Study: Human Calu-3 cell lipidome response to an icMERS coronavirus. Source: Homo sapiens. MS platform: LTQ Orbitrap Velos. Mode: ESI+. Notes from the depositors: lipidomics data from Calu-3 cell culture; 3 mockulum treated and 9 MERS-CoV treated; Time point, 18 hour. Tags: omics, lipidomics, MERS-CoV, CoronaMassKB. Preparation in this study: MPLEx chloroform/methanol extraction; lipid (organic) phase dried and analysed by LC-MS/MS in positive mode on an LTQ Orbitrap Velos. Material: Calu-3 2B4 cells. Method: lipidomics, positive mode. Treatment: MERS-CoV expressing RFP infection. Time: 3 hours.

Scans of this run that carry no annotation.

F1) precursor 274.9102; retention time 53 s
128.8777 / 73;
169.1081 / 75;
189.9286 / 76;
206.1727 / 78;
216.0712 / 62;
229.0943 / 51;
230.8718 / 92;
246.2117 / 49;
257.1052 / 100;
259.2291 / 53

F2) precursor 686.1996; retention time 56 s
295.2036 / 9;
342.3186 / 9;
343.1616 / 13;
355.2128 / 13;
429.1559 / 33;
430.1722 / 11;
431.1597 / 100;
504.9636 / 8;
587.8306 / 8;
668.9472 / 36

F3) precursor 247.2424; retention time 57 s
121.0747 / 24;
124.0845 / 63;
135.0620 / 94;
149.0326 / 43;
164.9236 / 27;
177.1237 / 26;
178.0136 / 23;
191.1313 / 29;
205.1302 / 21;
229.1577 / 100

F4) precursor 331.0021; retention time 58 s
208.1034 / 10;
247.1653 / 31;
253.0328 / 100;
255.0145 / 35;
269.2059 / 18;
270.9969 / 12;
286.2357 / 10;
287.1020 / 10;
313.2468 / 30;
314.3415 / 12

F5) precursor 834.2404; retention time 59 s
280.9881 / 15;
355.1682 / 25;
356.1620 / 12;
357.1256 / 47;
504.1857 / 7;
505.2650 / 7;
649.6639 / 10;
747.6768 / 100;
772.8527 / 7;
773.9919 / 7

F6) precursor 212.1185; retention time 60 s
139.9870 / 11;
152.1102 / 16;
152.9897 / 27;
169.0374 / 10;
170.9038 / 8;
176.9146 / 28;
182.9145 / 24;
185.1314 / 11;
194.1287 / 100;
197.1006 / 20

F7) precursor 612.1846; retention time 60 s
355.2075 / 52;
356.1992 / 15;
357.0771 / 100;
358.2159 / 18;
510.9653 / 14;
579.1595 / 15;
591.9261 / 11;
593.8101 / 22;
595.1268 / 15;
596.2817 / 13

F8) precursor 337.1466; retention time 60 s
149.0313 / 18;
152.8775 / 24;
191.1001 / 35;
235.1230 / 28;
277.0675 / 88;
279.0188 / 100;
291.1545 / 43;
292.9438 / 20;
309.0020 / 26;
319.2224 / 79

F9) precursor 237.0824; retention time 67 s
100.9984 / 8;
123.0331 / 12;
133.1567 / 8;
139.0724 / 7;
159.1259 / 5;
177.0782 / 13;
194.9980 / 100;
195.8968 / 20;
209.9375 / 3;
219.1628 / 83

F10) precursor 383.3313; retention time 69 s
237.2097 / 6;
247.2967 / 13;
284.9242 / 5;
303.0850 / 5;
323.0587 / 6;
339.0114 / 6;
339.9261 / 7;
365.1317 / 26;
366.3180 / 5;
383.3330 / 100

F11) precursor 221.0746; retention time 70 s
83.0690 / 16;
87.0720 / 25;
128.8788 / 24;
147.1343 / 24;
149.1011 / 13;
161.1029 / 48;
175.1798 / 38;
179.1142 / 16;
180.1429 / 15;
203.1992 / 100

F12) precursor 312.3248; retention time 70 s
212.2177 / 57;
226.2622 / 32;
226.9747 / 32;
239.2747 / 32;
252.0263 / 38;
253.1502 / 38;
271.0632 / 98;
294.2947 / 100;
295.1397 / 67;
296.1630 / 27
